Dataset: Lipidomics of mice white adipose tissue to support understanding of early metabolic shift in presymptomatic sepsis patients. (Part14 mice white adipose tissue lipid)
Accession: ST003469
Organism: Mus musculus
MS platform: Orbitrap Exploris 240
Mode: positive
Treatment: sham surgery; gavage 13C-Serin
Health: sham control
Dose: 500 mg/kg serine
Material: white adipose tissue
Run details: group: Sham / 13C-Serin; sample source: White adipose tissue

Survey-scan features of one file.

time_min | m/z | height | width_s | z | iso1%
1.79 | 428.301 | 1.2e6 | 3 | 1 | 26
1.79 | 486.415 | 1.1e6 | 5 | 1 | 29
1.80 | 498.416 | 9.2e5 | 5 | 1 | 33
1.81 | 562.387 | 7.2e5 | 5 | 1 | 37
1.83 | 300.290 | 5.3e6 | 4 | 1 | 19
1.83 | 382.368 | 3.3e6 | 4 | 1 | 27
1.83 | 358.368 | 1.7e6 | 4 | 1 | 24
1.87 | 523.097 | 8.3e5 | 3 | 1 | 43
1.87 | 361.231 | 6.8e5 | 4 | 1 | 21
1.92 | 427.303 | 1.1e6 | 3 | 1 | 26
1.92 | 387.311 | 8.1e5 | 3 | 1 | 24
1.92 | 380.331 | 7.5e5 | 5 | 1 | 31
1.94 | 454.389 | 3.3e6 | 5 | 1 | 30
1.96 | 326.305 | 1.9e6 | 4 | 1 | 21
1.98 | 472.399 | 2.2e6 | 7 | 1 | 31
1.98 | 511.245 | 1.1e6 | 4 | - | -
1.98 | 430.389 | 9.5e5 | 5 | - | -
2.00 | 298.347 | 5.5e6 | 5 | 1 | 22
2.00 | 490.316 | 2.5e6 | 3 | 1 | 23
2.00 | 540.447 | 7.5e5 | 5 | - | -
2.01 | 482.324 | 5.8e6 | 4 | 1 | 30
2.01 | 559.131 | 4.0e6 | 3 | 1 | 51
2.01 | 297.082 | 2.5e6 | 5 | 1 | 21
2.01 | 299.062 | 2.0e6 | 5 | 1 | 27
2.01 | 568.192 | 1.5e6 | 5 | - | -
2.01 | 224.063 | 1.2e6 | 3 | - | -
2.01 | 581.188 | 9.8e5 | 3 | - | -
2.02 | 445.120 | 2.7e6 | 5 | - | -
2.02 | 375.095 | 2.4e6 | 3 | 1 | 14
2.02 | 315.093 | 2.3e6 | 4 | 1 | 17
2.02 | 225.043 | 2.1e6 | 4 | - | -
2.02 | 203.086 | 1.7e6 | 3 | - | -
2.02 | 446.120 | 1.6e6 | 4 | - | -
2.02 | 281.052 | 1.2e6 | 4 | - | -
2.02 | 569.192 | 9.8e5 | 5 | - | -
2.02 | 225.061 | 9.7e5 | 5 | - | -
2.02 | 503.107 | 9.3e5 | 3 | - | -
2.02 | 248.059 | 7.6e5 | 3 | - | -
2.02 | 447.118 | 7.5e5 | 5 | - | -
2.03 | 202.078 | 6.4e6 | 4 | 1 | 15
2.03 | 227.022 | 7.8e5 | 5 | - | -
2.03 | 570.190 | 7.4e5 | 5 | - | -
2.04 | 523.324 | 5.5e6 | 4 | 1 | 27
2.04 | 539.298 | 2.3e6 | 4 | 1 | 30
2.04 | 442.316 | 1.1e6 | 3 | - | -
2.04 | 559.395 | 6.8e5 | 3 | - | -
2.05 | 560.416 | 3.0e6 | 3 | 1 | 26
2.05 | 501.342 | 1.2e6 | 3 | - | -
2.05 | 441.321 | 1.1e6 | 4 | - | -
2.05 | 496.420 | 8.7e5 | 4 | - | -
2.05 | 784.666 | 8.3e5 | 3 | - | -
2.08 | 480.405 | 8.2e5 | 6 | 1 | 31
2.09 | 492.405 | 7.5e5 | 4 | 1 | 29
2.10 | 528.426 | 5.8e6 | 4 | 1 | 34
2.10 | 477.319 | 2.7e6 | 4 | 1 | 30
2.10 | 514.411 | 1.2e6 | 3 | 1 | 36
2.10 | 493.293 | 9.6e5 | 3 | 1 | 31
2.12 | 500.395 | 3.2e6 | 3 | 1 | 30
2.13 | 472.363 | 4.3e6 | 5 | 1 | 29
2.13 | 201.112 | 3.4e6 | 5 | 1 | 10
2.14 | 742.637 | 1.3e6 | 3 | - | -
2.14 | 500.431 | 1.2e6 | 4 | 1 | 35
2.15 | 327.289 | 2.2e6 | 7 | 1 | 25
2.16 | 466.316 | 2.2e6 | 5 | 1 | 29
2.16 | 693.536 | 1.1e6 | 6 | - | -
2.16 | 579.423 | 1.1e6 | 3 | 1 | 35
2.17 | 415.237 | 4.1e6 | 6 | 1 | 23
2.17 | 515.396 | 3.1e6 | 3 | 2 | 73
2.17 | 685.578 | 3.1e6 | 6 | - | -
2.17 | 707.503 | 3.1e6 | 6 | 1 | 46
2.17 | 713.512 | 2.2e6 | 4 | 1 | 39
2.17 | 714.473 | 2.0e6 | 4 | 1 | 39
2.17 | 313.274 | 2.0e6 | 5 | 1 | 24
2.17 | 331.284 | 1.2e6 | 5 | 1 | 21
2.17 | 685.521 | 1.1e6 | 4 | 1 | 31
2.17 | 735.486 | 1.1e6 | 4 | 1 | 41
2.17 | 683.544 | 1.0e6 | 3 | 1 | 33
2.17 | 479.335 | 8.7e5 | 3 | 1 | 26
2.17 | 762.504 | 8.2e5 | 3 | 1 | 41
2.17 | 1037.772 | 7.2e5 | 3 | 1 | 69
2.18 | 532.340 | 1.0e6 | 4 | 1 | 39
2.19 | 692.533 | 4.5e6 | 7 | - | -
2.19 | 690.533 | 2.7e6 | 7 | - | -
2.19 | 480.382 | 8.4e5 | 5 | 1 | 26
2.19 | 706.507 | 6.9e5 | 6 | - | -
2.21 | 472.363 | 4.9e6 | 4 | 1 | 27
2.21 | 201.112 | 3.2e6 | 4 | 1 | 12
2.21 | 714.605 | 1.4e6 | 4 | 1 | 44
2.22 | 528.426 | 3.2e6 | 4 | 1 | 34
2.22 | 228.196 | 1.1e6 | 3 | 1 | 12
2.22 | 408.308 | 6.7e5 | 3 | - | -
2.23 | 500.395 | 1.3e6 | 4 | 1 | 30
2.23 | 431.384 | 1.1e6 | 3 | 1 | 29
2.23 | 459.416 | 7.7e5 | 3 | 1 | 37
2.25 | 355.070 | 2.0e6 | 5 | 1 | 27
2.25 | 442.390 | 1.2e6 | 5 | 1 | 24
2.28 | 540.124 | 6.8e5 | 7 | 1 | 47
2.36 | 424.415 | 6.2e6 | 4 | 1 | 31
2.39 | 466.426 | 1.4e6 | 4 | 1 | 33
2.40 | 441.292 | 8.4e5 | 4 | 1 | 33
2.40 | 514.381 | 8.3e5 | 4 | 1 | 31
2.41 | 225.185 | 8.3e5 | 4 | 1 | 14
2.43 | 429.089 | 1.4e6 | 4 | 1 | 36
2.43 | 431.384 | 7.2e5 | 4 | 1 | 24
2.43 | 459.416 | 7.2e5 | 5 | 1 | 32
2.47 | 484.436 | 2.7e6 | 4 | 1 | 32
2.49 | 454.389 | 6.8e5 | 10 | 1 | 29
2.53 | 421.195 | 1.5e6 | 4 | 1 | 29
2.56 | 534.356 | 1.5e6 | 5 | 1 | 30
2.60 | 547.402 | 1.5e6 | 4 | 1 | 34
2.60 | 474.313 | 6.9e5 | 4 | 1 | 34
2.60 | 447.100 | 6.7e5 | 4 | 1 | 34
2.62 | 419.313 | 8.5e5 | 4 | 1 | 23
2.66 | 410.399 | 2.0e6 | 4 | 1 | 27
2.69 | 328.321 | 4.3e6 | 4 | 1 | 22
2.70 | 459.383 | 1.0e6 | 5 | 1 | 31
2.71 | 512.395 | 9.2e5 | 5 | 1 | 31
2.72 | 297.279 | 9.7e5 | 5 | 1 | 17
2.73 | 530.376 | 4.1e6 | 4 | 1 | 36
2.73 | 457.287 | 2.7e6 | 4 | 1 | 29
2.73 | 502.345 | 1.1e6 | 3 | 1 | 33
2.73 | 389.262 | 9.5e5 | 5 | 1 | 25
2.77 | 522.452 | 3.9e6 | 4 | 1 | 35
2.77 | 550.483 | 3.5e6 | 4 | 1 | 41
2.77 | 237.185 | 1.6e6 | 5 | 1 | 16
2.77 | 536.468 | 1.2e6 | 4 | 1 | 37
2.77 | 515.350 | 1.0e6 | 5 | 1 | 43
2.77 | 494.421 | 7.6e5 | 5 | 1 | 36
2.78 | 255.195 | 4.2e6 | 5 | 1 | 17
2.78 | 482.421 | 1.2e6 | 5 | 1 | 32
2.78 | 456.361 | 1.1e6 | 4 | 1 | 32
2.79 | 552.403 | 8.3e5 | 5 | 1 | 36
2.80 | 421.195 | 9.1e5 | 5 | 1 | 28
2.87 | 295.299 | 1.7e6 | 4 | 1 | 24
2.90 | 379.319 | 7.9e5 | 6 | - | -
2.91 | 562.403 | 9.0e5 | 4 | - | -
2.91 | 500.431 | 6.7e5 | 11 | - | -
2.92 | 224.062 | 4.0e6 | 5 | 1 | 14
2.92 | 633.150 | 3.7e6 | 4 | 1 | 52
2.92 | 225.061 | 3.1e6 | 4 | - | -
2.92 | 684.257 | 1.8e6 | 5 | 1 | 49
2.92 | 630.125 | 1.4e6 | 5 | - | -
2.92 | 655.205 | 1.3e6 | 3 | - | -
2.92 | 299.062 | 1.2e6 | 5 | - | -
2.92 | 429.089 | 9.6e5 | 5 | - | -
2.92 | 227.022 | 8.6e5 | 4 | - | -
2.92 | 326.378 | 8.3e5 | 4 | - | -
2.92 | 227.453 | 7.9e5 | 4 | - | -
2.92 | 207.033 | 7.2e5 | 5 | - | -
2.93 | 355.070 | 6.2e6 | 4 | 1 | 38
2.93 | 670.242 | 6.2e6 | 5 | 1 | 66
2.93 | 389.112 | 3.0e6 | 5 | 1 | 29
2.93 | 203.086 | 2.2e6 | 5 | - | -
2.93 | 241.074 | 2.1e6 | 4 | - | -
2.93 | 225.043 | 1.7e6 | 5 | - | -
2.93 | 297.083 | 8.8e5 | 5 | - | -
2.94 | 642.209 | 1.9e6 | 5 | 1 | 53
2.94 | 700.233 | 6.7e5 | 5 | - | -
2.99 | 512.432 | 7.2e5 | 3 | 1 | 34
2.99 | 477.355 | 7.1e5 | 5 | 1 | 29
3.00 | 456.368 | 8.0e5 | 4 | - | -
3.01 | 312.362 | 1.2e6 | 5 | 1 | 25
3.01 | 516.389 | 8.2e5 | 6 | 1 | 43
3.01 | 742.636 | 7.1e5 | 2 | - | -
3.02 | 747.592 | 4.5e6 | 3 | 1 | 47
3.02 | 763.566 | 1.6e6 | 3 | 1 | 43
3.02 | 443.268 | 1.3e6 | 4 | 1 | 27
3.02 | 746.597 | 1.0e6 | 3 | - | -
3.02 | 433.329 | 7.5e5 | 5 | 1 | 27
3.03 | 515.329 | 4.5e6 | 4 | 1 | 35
3.03 | 588.418 | 4.0e6 | 4 | 1 | 36
3.03 | 537.310 | 8.1e5 | 3 | 1 | 32
3.03 | 201.112 | 7.3e5 | 5 | - | -
3.04 | 548.371 | 1.3e6 | 4 | 1 | 28
3.04 | 211.206 | 9.7e5 | 4 | - | -
3.04 | 214.918 | 9.4e5 | 3 | - | -
3.05 | 419.314 | 7.1e5 | 4 | 1 | 24
3.11 | 319.263 | 1.6e6 | 4 | 1 | 19
3.12 | 447.383 | 4.9e6 | 5 | 1 | 30
3.12 | 482.421 | 1.2e6 | 6 | 1 | 35
3.13 | 560.371 | 2.0e6 | 5 | 1 | 34
3.13 | 355.321 | 8.6e5 | 3 | 1 | 22
3.13 | 511.257 | 7.0e5 | 7 | - | -
3.14 | 739.606 | 4.3e6 | 3 | 1 | 44
3.14 | 769.575 | 2.7e6 | 4 | 1 | 41
3.14 | 770.535 | 2.4e6 | 4 | 1 | 47
3.14 | 517.345 | 9.3e5 | 4 | 1 | 27
3.15 | 557.443 | 4.1e6 | 3 | 2 | 68
3.15 | 443.268 | 3.3e6 | 5 | 1 | 25
3.15 | 763.565 | 2.9e6 | 5 | 1 | 46
3.15 | 741.640 | 2.9e6 | 5 | - | -
3.15 | 746.595 | 2.6e6 | 5 | - | -
3.15 | 359.316 | 2.4e6 | 4 | 1 | 22
3.15 | 341.305 | 2.4e6 | 4 | 1 | 23
3.15 | 736.597 | 1.9e6 | 3 | 2 | 102
3.15 | 791.548 | 1.4e6 | 3 | 1 | 48
3.15 | 818.566 | 1.3e6 | 3 | 1 | 41
3.15 | 397.272 | 1.2e6 | 3 | 1 | 25
3.15 | 741.583 | 1.1e6 | 4 | 1 | 53
3.15 | 1121.866 | 7.1e5 | 3 | 1 | 56
3.15 | 785.599 | 7.1e5 | 3 | 1 | 52
3.16 | 503.329 | 1.2e6 | 3 | 1 | 28
3.17 | 477.355 | 2.9e6 | 3 | 1 | 29
3.17 | 479.371 | 1.8e6 | 4 | 1 | 29
3.18 | 229.180 | 4.1e6 | 3 | 1 | 14
3.18 | 423.347 | 1.0e6 | 6 | 1 | 28
3.18 | 435.383 | 9.3e5 | 3 | - | -
3.18 | 475.376 | 7.1e5 | 4 | 1 | 25
3.18 | 561.413 | 6.8e5 | 4 | 1 | 27
3.19 | 745.577 | 9.2e5 | 3 | - | -
3.19 | 443.307 | 7.2e5 | 3 | 1 | 30
3.19 | 528.462 | 6.9e5 | 4 | 1 | 36
3.21 | 614.143 | 2.5e6 | 4 | 1 | 52
3.21 | 716.401 | 7.5e5 | 5 | 1 | 59
3.22 | 465.319 | 1.8e6 | 4 | 1 | 25
3.22 | 401.303 | 1.5e6 | 3 | 1 | 29
3.22 | 772.464 | 9.7e5 | 4 | 1 | 53
3.23 | 424.379 | 1.4e6 | 3 | - | -
3.23 | 429.089 | 1.0e6 | 4 | 1 | 46
3.23 | 550.236 | 8.3e5 | 3 | 1 | 47
3.23 | 438.394 | 7.2e5 | 3 | 1 | 25
3.24 | 403.278 | 1.4e6 | 4 | 1 | 32
3.24 | 357.300 | 1.2e6 | 3 | 1 | 21
3.24 | 229.216 | 7.7e5 | 6 | - | -
3.24 | 203.091 | 7.0e5 | 5 | - | -
3.25 | 391.284 | 2.7e6 | 4 | 1 | 27
3.25 | 381.338 | 1.1e6 | 3 | - | -
3.25 | 595.135 | 1.1e6 | 3 | 1 | 45
3.25 | 460.364 | 1.1e6 | 4 | 1 | 28
3.25 | 440.337 | 1.1e6 | 7 | 1 | 23
3.25 | 398.363 | 1.1e6 | 3 | - | -
3.25 | 510.452 | 1.1e6 | 3 | 1 | 34
3.25 | 626.589 | 1.1e6 | 4 | 1 | 51
3.25 | 458.348 | 9.3e5 | 5 | 1 | 27
3.25 | 523.097 | 7.8e5 | 3 | 1 | 52
3.25 | 201.076 | 6.7e5 | 5 | - | -
3.27 | 519.139 | 5.8e6 | 3 | 1 | 49
3.27 | 447.099 | 2.2e6 | 3 | 1 | 39
3.27 | 503.107 | 2.0e6 | 4 | 1 | 44
3.27 | 514.411 | 1.4e6 | 4 | 1 | 31
3.27 | 209.190 | 6.8e5 | 12 | - | -
3.28 | 778.210 | 7.5e5 | 3 | 1 | 75
3.29 | 396.347 | 5.4e6 | 3 | 1 | 31
3.29 | 452.410 | 1.8e6 | 3 | 1 | 28
3.29 | 521.117 | 1.2e6 | 3 | 1 | 38
3.29 | 630.196 | 1.1e6 | 3 | - | -
3.29 | 611.168 | 9.5e5 | 3 | - | -
3.29 | 744.468 | 8.0e5 | 3 | 1 | 48
3.32 | 202.078 | 3.7e6 | 4 | 1 | 12
3.32 | 414.358 | 2.1e6 | 3 | 1 | 23
3.32 | 301.237 | 1.3e6 | 3 | - | -
3.32 | 203.086 | 7.7e5 | 8 | - | -
3.34 | 602.432 | 6.9e5 | 3 | - | -
3.34 | 273.258 | 6.8e5 | 5 | - | -
3.35 | 381.336 | 6.1e6 | 3 | 1 | 27
3.35 | 398.363 | 4.6e6 | 3 | 1 | 28
3.35 | 516.426 | 1.0e6 | 3 | 1 | 35
3.36 | 426.395 | 2.0e6 | 3 | 1 | 22
3.36 | 454.426 | 1.2e6 | 4 | 1 | 32
3.36 | 593.402 | 7.3e5 | 3 | 1 | 33
3.36 | 375.287 | 7.1e5 | 3 | - | -
3.37 | 424.379 | 2.2e6 | 6 | 1 | 27
3.37 | 588.447 | 1.4e6 | 3 | 1 | 37
3.37 | 514.411 | 8.4e5 | 4 | - | -
3.37 | 438.394 | 8.2e5 | 6 | 1 | 31
3.39 | 207.174 | 1.8e6 | 4 | 1 | 18
3.40 | 452.446 | 5.1e6 | 4 | 1 | 32
3.40 | 435.308 | 1.0e6 | 4 | 1 | 27
3.41 | 707.594 | 8.4e5 | 4 | 1 | 48
3.42 | 209.190 | 9.9e5 | 4 | - | -
3.42 | 340.285 | 8.2e5 | 4 | 2 | 42
3.42 | 572.489 | 7.9e5 | 4 | 1 | 37
3.44 | 371.101 | 4.3e6 | 4 | 1 | 28
3.44 | 478.178 | 3.2e6 | 4 | 1 | 42
3.44 | 201.112 | 9.7e5 | 7 | 1 | 11
3.44 | 463.376 | 9.6e5 | 4 | 1 | 35
3.44 | 423.383 | 7.9e5 | 4 | - | -
3.44 | 297.082 | 7.5e5 | 4 | - | -
3.45 | 593.158 | 8.5e5 | 3 | 1 | 44
3.45 | 459.308 | 7.8e5 | 5 | 1 | 30
3.45 | 521.118 | 6.9e5 | 4 | 1 | 44
3.46 | 538.145 | 1.5e6 | 4 | 1 | 43
3.46 | 562.386 | 1.2e6 | 5 | 1 | 37
3.46 | 595.135 | 7.6e5 | 4 | 1 | 57
3.47 | 630.172 | 3.2e6 | 3 | 1 | 57
3.47 | 658.204 | 1.1e6 | 3 | - | -
3.47 | 659.205 | 7.6e5 | 3 | 1 | 62
3.48 | 756.505 | 7.4e5 | 3 | 1 | 57
3.48 | 812.567 | 7.3e5 | 3 | 1 | 49
3.49 | 450.394 | 3.4e6 | 4 | 1 | 34
3.49 | 377.305 | 2.6e6 | 4 | 1 | 26
3.49 | 399.287 | 2.4e6 | 4 | 1 | 24
3.49 | 422.363 | 2.2e6 | 4 | 1 | 31
3.49 | 436.379 | 1.1e6 | 4 | 1 | 32
3.49 | 394.331 | 9.7e5 | 3 | 1 | 22
3.51 | 514.411 | 9.4e5 | 4 | 1 | 34
3.51 | 570.475 | 7.7e5 | 4 | 1 | 41
3.52 | 558.407 | 2.3e6 | 3 | 1 | 39
3.52 | 512.467 | 2.2e6 | 8 | 1 | 36
3.52 | 485.318 | 1.7e6 | 3 | 1 | 29
3.53 | 401.303 | 3.2e6 | 4 | 1 | 26
3.53 | 452.410 | 2.6e6 | 4 | 1 | 31
3.53 | 424.379 | 2.4e6 | 5 | 1 | 28
3.53 | 209.190 | 2.3e6 | 4 | 1 | 16
3.53 | 396.347 | 1.6e6 | 4 | 1 | 27
3.53 | 454.353 | 1.2e6 | 7 | 1 | 31
3.53 | 438.395 | 1.1e6 | 4 | 1 | 28
3.53 | 417.277 | 8.8e5 | 4 | 1 | 27
3.54 | 398.363 | 3.8e6 | 4 | 1 | 25
3.54 | 403.318 | 3.1e6 | 5 | 1 | 28
3.54 | 454.426 | 9.8e5 | 4 | 1 | 32
3.54 | 419.292 | 8.1e5 | 4 | 1 | 24
3.55 | 473.318 | 5.4e6 | 4 | 1 | 30
3.55 | 426.395 | 1.7e6 | 5 | 1 | 31
3.57 | 368.425 | 3.2e6 | 4 | 1 | 26
3.57 | 584.452 | 1.9e6 | 4 | 1 | 37
3.57 | 566.176 | 1.4e6 | 3 | 1 | 49
3.57 | 518.376 | 9.5e5 | 4 | - | -
3.58 | 459.420 | 1.2e6 | 5 | 1 | 28
3.58 | 299.062 | 7.7e5 | 5 | 1 | 23
3.59 | 237.185 | 9.6e5 | 5 | 1 | 14
3.59 | 467.410 | 8.2e5 | 4 | 1 | 33
3.60 | 540.499 | 2.1e6 | 4 | 1 | 36
3.60 | 526.483 | 7.8e5 | 4 | 1 | 38
3.64 | 362.298 | 3.6e6 | 5 | 2 | 46
3.64 | 694.417 | 1.0e6 | 4 | 1 | 40
3.65 | 562.402 | 3.7e6 | 3 | 1 | 40
3.65 | 489.313 | 1.9e6 | 3 | 1 | 30
3.65 | 356.352 | 8.2e5 | 4 | - | -
3.66 | 510.452 | 1.1e6 | 6 | 1 | 38
3.66 | 534.371 | 9.4e5 | 3 | 1 | 21
3.67 | 514.411 | 1.1e6 | 3 | 1 | 30
3.67 | 570.474 | 1.0e6 | 4 | 1 | 36
3.69 | 560.423 | 3.8e6 | 5 | 1 | 39
3.69 | 497.258 | 2.7e6 | 4 | 1 | 29
3.69 | 546.407 | 2.7e6 | 4 | 1 | 39
3.69 | 934.624 | 2.1e6 | 3 | 1 | 66
3.69 | 490.344 | 1.1e6 | 4 | - | -
3.69 | 429.334 | 6.7e5 | 4 | - | -
3.70 | 502.345 | 3.1e6 | 4 | 1 | 35
3.70 | 403.240 | 1.8e6 | 4 | 1 | 27
3.70 | 424.379 | 1.7e6 | 4 | 1 | 24
3.70 | 754.538 | 9.1e5 | 4 | - | -
3.71 | 456.368 | 2.3e6 | 4 | - | -
3.71 | 407.352 | 9.1e5 | 12 | 1 | 31
3.71 | 545.417 | 8.6e5 | 3 | - | -
3.71 | 461.324 | 7.5e5 | 3 | - | -
3.72 | 580.433 | 5.1e6 | 5 | 1 | 43
3.72 | 484.401 | 1.1e6 | 7 | - | -
3.72 | 502.374 | 8.1e5 | 3 | - | -
3.73 | 442.353 | 1.5e6 | 5 | - | -
3.73 | 403.357 | 9.9e5 | 5 | - | -
3.73 | 606.449 | 8.5e5 | 5 | - | -
3.74 | 723.142 | 6.4e6 | 4 | 1 | 65
3.74 | 707.169 | 3.9e6 | 3 | 1 | 44
3.74 | 355.070 | 3.2e6 | 4 | 1 | 27
3.74 | 429.089 | 2.5e6 | 3 | - | -
3.74 | 297.082 | 2.3e6 | 5 | - | -
3.74 | 359.028 | 1.9e6 | 3 | - | -
3.74 | 299.062 | 1.7e6 | 4 | - | -
3.74 | 430.090 | 1.5e6 | 3 | - | -
3.74 | 716.228 | 1.4e6 | 4 | - | -
3.74 | 743.239 | 1.3e6 | 3 | - | -
3.74 | 519.139 | 1.0e6 | 5 | 1 | 48
3.74 | 594.509 | 8.6e5 | 4 | - | -
3.74 | 227.022 | 7.2e5 | 3 | - | -
3.75 | 745.263 | 6.1e6 | 4 | 1 | 70
3.75 | 315.093 | 4.2e6 | 4 | 1 | 30
3.75 | 223.064 | 4.2e6 | 4 | - | -
3.75 | 703.150 | 3.0e6 | 3 | 1 | 67
3.75 | 203.086 | 2.5e6 | 5 | - | -
3.75 | 463.131 | 1.8e6 | 3 | - | -
3.75 | 729.225 | 1.2e6 | 5 | - | -
3.75 | 323.222 | 1.2e6 | 4 | - | -
3.75 | 388.394 | 1.1e6 | 140 | - | -
3.75 | 225.043 | 1.1e6 | 4 | - | -
3.75 | 464.131 | 9.9e5 | 3 | - | -
3.75 | 727.141 | 9.3e5 | 3 | - | -
3.76 | 593.158 | 6.4e6 | 5 | 1 | 46
3.76 | 447.308 | 1.9e6 | 6 | - | -
3.76 | 543.402 | 1.7e6 | 4 | - | -
3.76 | 538.446 | 1.4e6 | 4 | 1 | 53
3.76 | 227.452 | 7.1e5 | 5 | - | -
3.77 | 463.282 | 1.5e6 | 6 | 1 | 40
3.77 | 417.334 | 9.4e5 | 5 | - | -
3.77 | 238.253 | 8.4e5 | 5 | - | -
3.78 | 628.194 | 3.1e6 | 6 | 1 | 47
3.78 | 712.491 | 1.9e6 | 6 | 1 | 47
3.78 | 412.379 | 1.8e6 | 9 | 1 | 27
3.78 | 395.352 | 1.6e6 | 3 | - | -
3.78 | 468.441 | 9.4e5 | 3 | - | -
3.78 | 656.226 | 7.0e5 | 3 | - | -
3.80 | 596.488 | 7.8e5 | 3 | - | -
3.81 | 528.462 | 9.7e5 | 3 | 1 | 38
3.81 | 389.302 | 8.3e5 | 3 | - | -
3.81 | 401.303 | 7.0e5 | 3 | - | -
3.82 | 505.387 | 1.8e6 | 4 | 1 | 31
3.82 | 257.211 | 1.3e6 | 4 | 1 | 19
3.82 | 556.494 | 1.3e6 | 3 | 1 | 27
3.82 | 762.507 | 8.6e5 | 5 | - | -
